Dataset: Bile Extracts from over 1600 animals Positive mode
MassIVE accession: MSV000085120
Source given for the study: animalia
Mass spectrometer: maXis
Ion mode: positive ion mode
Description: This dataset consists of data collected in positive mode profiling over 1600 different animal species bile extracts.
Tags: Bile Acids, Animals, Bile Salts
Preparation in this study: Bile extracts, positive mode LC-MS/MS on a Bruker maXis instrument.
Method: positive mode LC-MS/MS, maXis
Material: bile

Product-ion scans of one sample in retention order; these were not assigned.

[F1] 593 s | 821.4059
753.525, 2.2 / 752.501, 3.6 / 726.461, 2.6 / 687.444, 12.6 / 687.375, 3.3 / 686.432, 48.7
686.301, 2.9 / 685.433, 100.0 / 685.281, 5.4 / 685.200, 2.8 / 569.456, 2.8 / 421.230, 2.5
226.955, 2.0 / 216.925, 2.1 / 184.068, 3.4 / 153.138, 3.1 / 146.982, 4.2

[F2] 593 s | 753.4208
751.538, 2.0 / 704.444, 2.0 / 697.451, 2.1 / 693.447, 3.5 / 693.364, 2.7 / 692.513, 3.4
692.471, 2.4 / 687.419, 8.3 / 686.438, 46.8 / 686.310, 3.6 / 685.429, 94.7 / 685.289, 4.9
685.197, 2.0 / 685.125, 2.1 / 663.443, 3.9 / 616.495, 3.2 / 615.492, 12.7 / 615.398, 2.1
607.406, 2.8 / 570.471, 3.9 / 570.444, 3.6 / 569.444, 7.4 / 568.488, 3.7 / 551.322, 6.2
548.472, 2.7 / 547.474, 7.1 / 547.430, 3.0 / 495.270, 2.6 / 216.926, 2.0 / 185.077, 8.5
184.074, 100.0 / 146.980, 17.2 / 146.942, 2.1

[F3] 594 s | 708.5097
706.158, 4.7 / 706.114, 5.0 / 705.633, 4.4 / 687.465, 4.7 / 664.450, 20.6 / 663.447, 23.6
663.317, 7.3 / 648.652, 4.1 / 609.381, 6.5 / 609.349, 4.8 / 608.393, 33.0 / 607.394, 77.8
607.243, 5.1 / 589.546, 8.9 / 588.525, 5.6 / 576.544, 4.9 / 575.529, 6.1 / 574.526, 9.0
574.490, 6.4 / 553.341, 8.5 / 552.331, 48.3 / 551.325, 100.0 / 551.166, 4.8 / 497.244, 10.0
496.267, 33.2 / 496.149, 5.4 / 495.268, 91.4 / 440.195, 5.3 / 439.204, 19.2 / 365.311, 4.4
315.182, 4.3 / 216.912, 4.5 / 200.955, 5.2 / 186.071, 8.8 / 185.081, 6.0 / 184.073, 39.1

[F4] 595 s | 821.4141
752.525, 9.3 / 752.435, 3.2 / 726.467, 2.9 / 694.453, 4.3 / 693.459, 5.4 / 688.467, 3.9
687.434, 8.2 / 686.438, 55.7 / 685.434, 100.0 / 685.338, 12.7 / 685.299, 11.9 / 685.235, 3.1
642.511, 3.7 / 641.503, 5.2 / 639.499, 4.7 / 638.601, 2.9 / 615.479, 5.2 / 588.520, 9.5
570.424, 3.6 / 569.442, 5.5 / 568.516, 4.2 / 568.482, 4.1 / 548.487, 4.0 / 543.231, 3.0
478.314, 3.5 / 422.248, 4.1 / 421.228, 7.9 / 226.947, 5.8 / 191.150, 3.1 / 184.077, 4.3
159.111, 3.4 / 158.966, 16.4 / 158.153, 4.2 / 157.086, 4.4 / 156.140, 3.5 / 146.979, 11.9

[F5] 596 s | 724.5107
687.444, 5.9 / 686.439, 34.3 / 685.436, 100.0 / 666.487, 2.7 / 590.538, 2.0 / 589.536, 8.1
588.532, 22.3 / 542.489, 3.3

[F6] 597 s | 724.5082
687.447, 4.6 / 686.439, 35.1 / 685.435, 100.0 / 666.483, 3.8 / 590.536, 2.6 / 589.539, 11.3
588.531, 30.7 / 542.486, 4.5

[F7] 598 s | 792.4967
790.520, 4.4 / 790.472, 4.0 / 790.412, 3.8 / 789.488, 3.2 / 737.537, 5.7 / 726.561, 10.3
725.547, 21.3 / 725.454, 4.2 / 695.465, 3.1 / 667.463, 5.9 / 666.486, 26.9 / 659.510, 5.1
658.500, 6.8 / 658.455, 3.5 / 657.493, 8.6 / 657.402, 4.1 / 607.490, 3.2 / 607.403, 5.7
591.536, 3.4 / 590.543, 6.0 / 589.519, 9.5 / 588.532, 36.1 / 588.401, 4.6 / 551.331, 6.4
543.499, 4.8 / 542.495, 24.0 / 542.454, 5.8 / 495.217, 3.1 / 226.953, 46.5 / 216.919, 3.7
211.203, 3.6 / 184.074, 73.8 / 158.965, 100.0 / 146.977, 10.6 / 130.159, 6.0 / 124.987, 3.5

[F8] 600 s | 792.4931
792.495, 5.7 / 790.528, 7.2 / 731.481, 5.1 / 731.438, 5.3 / 726.541, 10.5 / 725.549, 27.1
725.425, 4.0 / 667.488, 19.5 / 666.480, 25.3 / 659.487, 4.8 / 658.499, 15.1 / 657.518, 12.1
657.438, 5.6 / 620.469, 5.9 / 613.508, 4.3 / 608.480, 4.2 / 607.468, 10.8 / 589.538, 27.7
589.492, 5.6 / 589.432, 5.8 / 588.520, 30.6 / 588.409, 7.6 / 551.332, 4.2 / 543.494, 18.2
542.496, 22.3 / 329.265, 4.1 / 270.981, 4.0 / 253.142, 4.7 / 226.950, 60.8 / 226.917, 9.7
185.070, 7.9 / 184.071, 100.0 / 158.964, 75.5 / 146.987, 20.5 / 129.112, 4.3 / 124.994, 5.3

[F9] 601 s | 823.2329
823.231, 100.0 / 766.498, 2.9 / 765.519, 3.8 / 765.479, 2.7 / 763.494, 3.1 / 753.553, 2.8
753.507, 2.7 / 752.525, 5.5 / 697.472, 2.8 / 686.461, 3.8 / 686.428, 3.6 / 685.436, 5.5
641.508, 6.1 / 639.480, 2.6 / 588.528, 5.3 / 569.442, 3.2 / 430.085, 3.1 / 422.222, 4.1
421.235, 3.0 / 361.025, 5.4 / 360.021, 2.6 / 359.022, 3.8 / 358.069, 4.4 / 357.067, 4.6
356.058, 3.7 / 355.074, 6.4 / 301.055, 3.0 / 300.064, 4.3 / 299.067, 7.7 / 226.951, 6.8
223.049, 3.6 / 184.066, 3.7 / 184.040, 4.1 / 169.051, 3.1 / 158.959, 4.4 / 146.983, 10.9

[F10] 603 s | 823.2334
823.239, 100.0 / 820.674, 9.1 / 763.509, 8.7 / 754.541, 8.5 / 753.529, 11.2 / 753.478, 6.9
752.570, 10.3 / 752.525, 10.2 / 694.433, 7.8 / 693.445, 7.7 / 686.423, 9.1 / 685.426, 11.6
685.376, 7.7 / 641.510, 16.6 / 641.451, 8.2 / 615.481, 6.8 / 588.540, 12.8 / 569.465, 10.3
422.236, 9.9 / 422.214, 9.2 / 421.241, 10.2 / 421.214, 10.2 / 361.009, 11.3 / 358.996, 6.7
356.067, 7.9 / 355.058, 8.1 / 352.894, 8.1 / 301.067, 7.8 / 270.974, 8.1 / 226.951, 13.7
167.058, 10.6 / 158.968, 15.1 / 146.979, 14.1 / 146.964, 14.3 / 135.004, 8.2 / 96.094, 7.8

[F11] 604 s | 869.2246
869.222, 100.0 / 866.677, 2.4 / 810.583, 1.6 / 803.536, 3.2 / 802.538, 6.8 / 744.468, 2.6
743.461, 3.5 / 743.436, 3.9 / 743.390, 1.7 / 620.479, 3.8 / 620.442, 1.7 / 619.472, 8.0
373.097, 1.8 / 372.100, 1.8 / 361.022, 2.6 / 360.030, 3.1 / 359.028, 2.7 / 359.002, 1.8
358.056, 1.8 / 357.065, 2.2 / 356.072, 4.6 / 355.072, 5.2 / 341.014, 1.8 / 302.060, 1.5
301.061, 2.6 / 300.070, 1.6 / 299.066, 4.9 / 284.993, 1.7 / 240.081, 1.9 / 239.085, 2.4
238.077, 2.3 / 237.076, 5.6 / 226.955, 2.9 / 223.068, 2.7 / 158.968, 1.6 / 146.979, 5.1

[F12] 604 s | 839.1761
839.177, 100.0 / 782.555, 3.3 / 779.565, 2.1 / 778.542, 3.6 / 778.507, 4.1 / 720.497, 2.2
719.468, 3.5 / 653.608, 2.3 / 595.460, 4.8 / 430.901, 3.3 / 429.097, 2.4 / 373.088, 2.6
372.075, 2.4 / 371.105, 3.6 / 362.917, 3.7 / 361.021, 5.4 / 360.022, 5.0 / 359.026, 2.3
358.996, 2.3 / 357.071, 5.1 / 356.064, 4.0 / 355.068, 12.5 / 341.029, 2.7 / 302.058, 2.5
301.062, 3.0 / 300.058, 5.7 / 299.068, 7.9 / 299.048, 4.3 / 286.986, 3.2 / 285.004, 2.1
226.947, 11.6 / 225.039, 2.6 / 223.062, 3.3 / 184.074, 8.3 / 158.959, 4.0 / 146.984, 4.0

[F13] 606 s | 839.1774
839.177, 100.0 / 779.527, 0.6 / 778.531, 1.2 / 595.477, 0.6 / 432.081, 0.6 / 431.085, 0.7
429.086, 0.5 / 375.085, 0.8 / 373.105, 1.4 / 372.105, 1.6 / 371.104, 1.4 / 362.927, 0.9
361.025, 0.7 / 360.027, 1.2 / 359.028, 2.7 / 358.069, 1.4 / 357.067, 2.8 / 356.067, 2.0
355.067, 3.7 / 301.060, 1.4 / 300.065, 1.4 / 300.029, 0.5 / 299.063, 2.5 / 298.080, 1.0
297.086, 0.9 / 287.008, 1.1 / 285.009, 1.4 / 267.001, 0.8 / 226.954, 3.9 / 226.049, 0.5
225.035, 0.8 / 224.069, 2.0 / 223.063, 1.1 / 184.065, 0.9 / 167.057, 0.6 / 146.983, 1.1

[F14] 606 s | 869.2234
869.223, 100.0 / 811.591, 4.0 / 803.532, 13.3 / 802.532, 16.9 / 802.428, 4.0 / 751.537, 4.5
744.464, 6.1 / 743.462, 10.6 / 743.402, 6.0 / 627.535, 3.3 / 620.470, 8.8 / 619.485, 13.6
619.452, 9.2 / 619.404, 4.8 / 598.492, 3.8 / 597.467, 3.1 / 463.212, 3.2 / 430.096, 4.4
372.097, 3.1 / 371.102, 3.2 / 361.029, 6.5 / 359.029, 3.9 / 358.061, 3.1 / 357.059, 3.1
356.067, 4.4 / 355.077, 7.2 / 336.940, 3.3 / 301.059, 4.4 / 299.068, 6.0 / 270.981, 3.6
238.077, 3.2 / 237.074, 5.8 / 226.950, 11.9 / 225.059, 5.7 / 216.930, 4.1 / 146.982, 15.3

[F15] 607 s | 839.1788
839.179, 100.0 / 779.535, 0.7 / 778.542, 0.5 / 719.453, 0.5 / 429.098, 0.7 / 373.100, 1.4
372.100, 0.7 / 371.100, 0.7 / 361.022, 0.7 / 360.023, 0.9 / 359.028, 1.5 / 358.058, 0.7
357.070, 2.4 / 356.070, 3.1 / 355.071, 3.7 / 303.016, 0.5 / 301.058, 2.3 / 300.057, 0.9
299.060, 3.1 / 298.087, 0.5 / 285.010, 1.3 / 268.981, 0.6 / 227.032, 0.7 / 226.955, 2.6
225.070, 0.6 / 225.043, 1.4 / 224.063, 0.7 / 223.065, 2.4 / 167.058, 0.6 / 158.959, 0.6

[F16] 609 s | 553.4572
553.454, 53.8 / 551.632, 80.1 / 551.348, 6.8 / 550.622, 100.0 / 550.523, 5.0 / 298.347, 14.9
264.284, 5.2 / 216.925, 8.8 / 191.185, 5.6 / 163.154, 4.5 / 153.145, 5.0

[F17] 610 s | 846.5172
844.181, 42.4 / 843.175, 49.9 / 843.016, 9.2 / 842.191, 14.2 / 842.147, 16.8 / 782.560, 16.6
780.561, 15.0 / 779.543, 40.6 / 779.499, 15.1 / 779.352, 6.4 / 778.526, 100.0 / 723.505, 18.0
721.480, 8.2 / 721.415, 6.6 / 720.461, 19.8 / 719.460, 50.5 / 719.353, 6.5 / 719.301, 6.1
665.477, 6.6 / 642.506, 7.3 / 597.509, 10.2 / 597.480, 6.6 / 596.492, 8.6 / 596.434, 17.4
595.472, 56.5 / 595.417, 9.0 / 574.481, 19.8 / 573.482, 11.8 / 438.165, 6.1 / 232.907, 6.5
226.951, 15.0 / 226.927, 8.8 / 200.949, 6.6 / 147.988, 6.0 / 146.983, 98.3 / 135.001, 7.3

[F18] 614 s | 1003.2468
1003.245, 100.0 / 802.511, 0.8 / 796.577, 0.5 / 447.121, 0.9 / 446.122, 0.8 / 445.113, 0.7
432.088, 0.6 / 431.082, 2.0 / 430.090, 1.6 / 429.092, 1.6 / 375.067, 0.8 / 374.105, 0.6
374.085, 0.5 / 373.095, 1.2 / 372.099, 1.7 / 371.101, 2.7 / 362.030, 0.5 / 361.024, 0.9
360.030, 1.2 / 359.028, 2.8 / 358.059, 1.0 / 357.066, 2.7 / 356.067, 3.1 / 355.069, 5.1
301.059, 1.2 / 300.061, 1.2 / 299.061, 3.0 / 297.076, 0.6 / 285.005, 0.8 / 226.950, 0.6
225.059, 0.6 / 225.040, 0.6 / 224.066, 0.5 / 223.062, 1.4 / 167.056, 0.6

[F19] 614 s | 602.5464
602.541, 100.0 / 491.505, 3.8 / 270.978, 4.6 / 262.249, 3.2 / 176.069, 5.8 / 134.999, 12.2

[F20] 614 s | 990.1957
990.199, 100.0 / 855.677, 8.0 / 854.684, 5.8 / 854.616, 6.9 / 854.575, 5.2 / 783.564, 6.7
782.538, 9.1 / 778.539, 5.8 / 753.490, 5.6 / 727.609, 4.4 / 726.540, 6.0 / 725.575, 4.4
725.520, 7.6 / 723.457, 5.9 / 666.478, 6.2 / 410.854, 6.8 / 371.116, 4.7 / 226.954, 7.9
216.919, 6.6 / 158.973, 5.1 / 146.984, 7.6

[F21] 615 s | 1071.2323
1007.240, 8.2 / 1006.239, 24.1 / 1005.247, 41.6 / 1004.251, 51.6 / 1003.246, 49.2 / 1003.084, 2.6
692.185, 2.5 / 689.169, 4.1 / 618.133, 3.9 / 617.132, 9.5 / 616.138, 15.2 / 615.139, 24.9
583.117, 4.8 / 582.113, 7.0 / 581.112, 11.6 / 545.118, 2.6 / 544.117, 6.9 / 543.118, 30.2
543.027, 2.6 / 542.121, 51.8 / 541.118, 100.0 / 540.998, 3.4 / 510.100, 3.7 / 509.091, 8.3
508.093, 15.6 / 508.023, 2.4 / 507.094, 37.2 / 469.097, 6.3 / 468.098, 9.7 / 467.099, 22.8
435.072, 3.3 / 434.070, 4.6 / 433.071, 17.7 / 433.023, 2.5 / 359.054, 3.7 / 226.949, 2.4

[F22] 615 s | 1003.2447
1003.244, 100.0 / 447.114, 0.8 / 446.119, 0.5 / 445.118, 1.1 / 431.080, 1.4 / 430.087, 1.3
429.089, 1.9 / 374.097, 0.6 / 373.088, 1.6 / 372.102, 1.5 / 371.100, 2.7 / 361.025, 1.0
360.023, 1.0 / 359.026, 2.1 / 358.065, 0.7 / 357.063, 2.8 / 356.071, 3.1 / 355.069, 5.5
301.059, 0.8 / 300.064, 0.9 / 299.061, 2.4 / 297.082, 0.6 / 285.008, 0.8 / 239.094, 0.5
225.044, 0.6 / 223.064, 1.0 / 167.056, 0.6

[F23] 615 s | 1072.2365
1008.228, 4.6 / 1007.237, 12.2 / 1006.239, 25.9 / 1005.241, 43.1 / 1004.241, 50.8 / 1003.242, 56.0
802.536, 2.9 / 690.167, 2.4 / 689.147, 3.2 / 619.139, 3.4 / 618.131, 3.1 / 617.137, 9.7
616.137, 19.3 / 615.136, 31.0 / 615.039, 3.7 / 583.112, 4.4 / 582.110, 6.7 / 581.108, 13.0
545.111, 3.4 / 544.119, 11.9 / 543.117, 38.4 / 542.121, 55.8 / 541.119, 100.0 / 510.082, 2.5
509.093, 10.0 / 508.095, 18.4 / 507.091, 38.7 / 470.104, 2.6 / 469.100, 8.5 / 468.095, 9.4
467.100, 25.4 / 435.072, 4.2 / 434.063, 4.6 / 433.071, 15.7 / 433.027, 3.9 / 359.065, 3.2

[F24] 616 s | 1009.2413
1009.237, 12.6 / 1007.242, 64.9 / 1006.242, 100.0 / 1005.243, 94.2 / 1004.247, 8.0

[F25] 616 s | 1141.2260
1009.222, 5.3 / 1008.252, 15.1 / 1008.069, 2.1 / 1007.355, 2.1 / 1007.244, 40.7 / 1007.168, 9.4
1007.021, 2.2 / 1006.249, 39.6 / 1006.028, 3.4 / 1005.970, 2.5 / 1005.918, 2.5 / 1005.248, 100.0
1005.005, 2.7 / 1004.256, 94.6 / 1004.057, 4.2 / 1003.973, 3.4 / 1003.935, 2.6 / 1003.243, 97.8
1002.984, 4.9 / 810.603, 2.7 / 804.514, 2.4 / 802.538, 2.7 / 743.446, 3.4 / 689.164, 2.2
617.127, 4.7 / 616.133, 3.5 / 615.150, 2.8 / 582.116, 3.1 / 543.117, 3.4 / 542.114, 10.5
541.120, 16.1 / 508.091, 5.7 / 507.090, 6.4 / 467.098, 8.1 / 433.060, 3.2 / 226.952, 3.7

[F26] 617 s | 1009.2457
1009.240, 14.3 / 1007.241, 66.9 / 1006.243, 100.0 / 1005.244, 91.3 / 1004.245, 8.1

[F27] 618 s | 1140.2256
1008.259, 7.1 / 1007.243, 23.0 / 1007.190, 17.2 / 1006.248, 40.9 / 1006.080, 5.2 / 1005.997, 3.3
1005.243, 67.5 / 1004.624, 2.7 / 1004.551, 2.6 / 1004.242, 91.0 / 1004.064, 9.3 / 1003.977, 4.0
1003.254, 100.0 / 1003.101, 7.1 / 1003.000, 4.3 / 803.546, 4.3 / 802.549, 5.9 / 802.492, 5.3
802.447, 3.9 / 778.512, 2.8 / 743.413, 3.8 / 726.572, 3.4 / 673.521, 3.2 / 666.488, 3.1
617.115, 3.0 / 616.040, 2.9 / 615.112, 2.9 / 581.109, 4.6 / 542.114, 4.2 / 541.117, 28.8
508.066, 2.9 / 507.090, 13.9 / 476.335, 2.6 / 433.074, 4.1 / 420.883, 3.4 / 226.952, 6.8

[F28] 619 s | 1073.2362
1008.262, 7.6 / 1008.208, 5.0 / 1007.250, 9.1 / 1006.242, 21.7 / 1005.241, 42.7 / 1004.250, 46.9
1003.244, 41.4 / 1003.096, 4.9 / 810.601, 8.5 / 803.539, 7.9 / 802.524, 8.8 / 689.152, 4.2
618.143, 5.3 / 617.142, 14.1 / 616.127, 11.4 / 615.127, 26.7 / 615.036, 6.2 / 581.111, 10.4
545.109, 5.1 / 544.109, 13.0 / 543.125, 34.7 / 542.122, 47.9 / 541.119, 100.0 / 509.073, 11.8
508.092, 7.5 / 507.085, 25.9 / 469.091, 5.5 / 468.113, 8.9 / 468.045, 5.1 / 467.103, 22.8
434.080, 11.8 / 433.079, 9.4 / 421.244, 5.9 / 285.037, 5.2 / 226.950, 9.0 / 226.912, 5.4

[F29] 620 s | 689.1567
689.156, 100.0 / 687.433, 1.6 / 686.437, 4.8 / 685.430, 2.9 / 618.503, 2.5 / 617.525, 1.5
433.076, 1.5 / 432.087, 2.4 / 431.083, 6.1 / 430.090, 1.9 / 429.085, 2.4 / 420.982, 1.6
362.021, 3.2 / 361.026, 12.4 / 360.025, 8.2 / 359.026, 8.1 / 358.065, 1.5 / 357.067, 5.7
356.069, 2.7 / 355.067, 2.8 / 342.021, 1.7 / 301.058, 2.7 / 300.055, 2.5 / 299.056, 3.4
287.003, 1.6 / 286.008, 1.5 / 285.009, 3.6 / 241.094, 4.5 / 240.096, 3.6 / 239.094, 8.4
227.040, 2.2 / 227.011, 1.4 / 226.039, 2.4 / 225.041, 6.0 / 168.058, 2.2 / 167.055, 4.7

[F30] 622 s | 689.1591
689.157, 100.0 / 687.434, 2.6 / 686.624, 2.6 / 686.417, 6.2 / 685.436, 5.3 / 618.512, 3.7
617.514, 5.1 / 432.093, 2.5 / 431.087, 6.1 / 430.086, 3.2 / 429.081, 4.3 / 420.996, 3.7
362.029, 5.5 / 361.022, 22.2 / 360.025, 15.3 / 359.029, 14.7 / 358.073, 3.3 / 357.069, 7.5
356.075, 5.1 / 355.068, 4.5 / 343.008, 2.9 / 300.058, 2.5 / 299.056, 4.4 / 287.001, 3.0
285.014, 3.5 / 241.092, 4.1 / 240.093, 5.5 / 239.098, 9.0 / 227.046, 3.8 / 226.947, 4.1
226.037, 2.9 / 225.046, 9.7 / 216.924, 4.8 / 184.069, 3.1 / 168.058, 3.5 / 167.057, 8.7
